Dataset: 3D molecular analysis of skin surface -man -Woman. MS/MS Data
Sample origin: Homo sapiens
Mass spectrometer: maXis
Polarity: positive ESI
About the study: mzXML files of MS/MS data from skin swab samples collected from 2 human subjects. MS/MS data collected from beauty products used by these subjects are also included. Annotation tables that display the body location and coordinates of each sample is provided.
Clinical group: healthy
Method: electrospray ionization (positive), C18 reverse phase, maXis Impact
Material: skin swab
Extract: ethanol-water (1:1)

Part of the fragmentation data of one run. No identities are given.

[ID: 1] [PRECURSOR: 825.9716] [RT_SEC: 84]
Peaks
286.055|554
329.254|507
394.940|815
481.096|769
561.419|830
656.597|538
683.898|738
732.784|677
764.007|661
825.982|1000
END

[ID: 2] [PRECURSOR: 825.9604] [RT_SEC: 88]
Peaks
468.021|567
533.120|444
708.742|422
734.860|711
741.441|678
742.438|433
743.957|678
759.037|444
765.774|478
825.965|1000
END

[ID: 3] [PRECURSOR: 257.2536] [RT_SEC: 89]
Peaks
103.076|817
111.118|750
132.112|900
213.925|717
215.214|867
224.169|817
227.119|750
237.122|750
242.032|1000
255.099|900
END

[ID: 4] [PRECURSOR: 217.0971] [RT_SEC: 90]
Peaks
113.098|980
141.089|620
170.981|1000
174.988|740
183.096|980
187.103|720
197.124|920
201.007|800
END

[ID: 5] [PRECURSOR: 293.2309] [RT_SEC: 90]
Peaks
120.079|393
130.068|359
140.105|345
142.119|331
160.135|1000
161.134|352
167.084|469
175.038|448
246.036|379
246.117|324
END

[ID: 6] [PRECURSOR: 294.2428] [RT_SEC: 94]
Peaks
160.133|1000
161.138|243
171.082|139
188.068|120
202.987|149
207.965|117
237.113|139
269.786|120
273.035|152
294.241|125
END

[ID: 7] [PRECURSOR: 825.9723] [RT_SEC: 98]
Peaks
133.033|320
191.071|262
383.094|271
400.915|336
486.015|328
514.898|394
518.938|271
706.122|402
751.620|295
825.966|1000
END

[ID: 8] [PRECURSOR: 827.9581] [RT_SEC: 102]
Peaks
160.178|229
196.909|307
333.144|224
539.087|250
558.886|255
622.954|260
648.245|297
657.684|266
825.964|1000
827.962|339
END

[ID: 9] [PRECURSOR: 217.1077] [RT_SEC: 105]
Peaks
131.007|409
141.092|522
144.940|511
144.995|409
159.103|477
183.102|1000
191.022|454
197.971|318
201.114|522
215.182|295
END

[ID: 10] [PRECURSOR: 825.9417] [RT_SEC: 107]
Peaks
228.907|840
254.921|840
337.915|820
349.906|1000
356.898|780
431.939|820
437.114|800
492.844|900
581.942|940
693.949|780
END

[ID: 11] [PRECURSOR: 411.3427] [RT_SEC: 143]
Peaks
136.078|411
210.100|326
235.097|312
261.254|305
278.156|284
283.047|305
309.118|319
381.079|319
406.196|298
409.188|1000
END

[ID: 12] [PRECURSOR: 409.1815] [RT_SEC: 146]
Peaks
120.068|182
123.081|167
124.040|306
129.101|167
198.238|179
239.092|182
295.072|190
327.210|214
378.194|226
409.179|1000
END
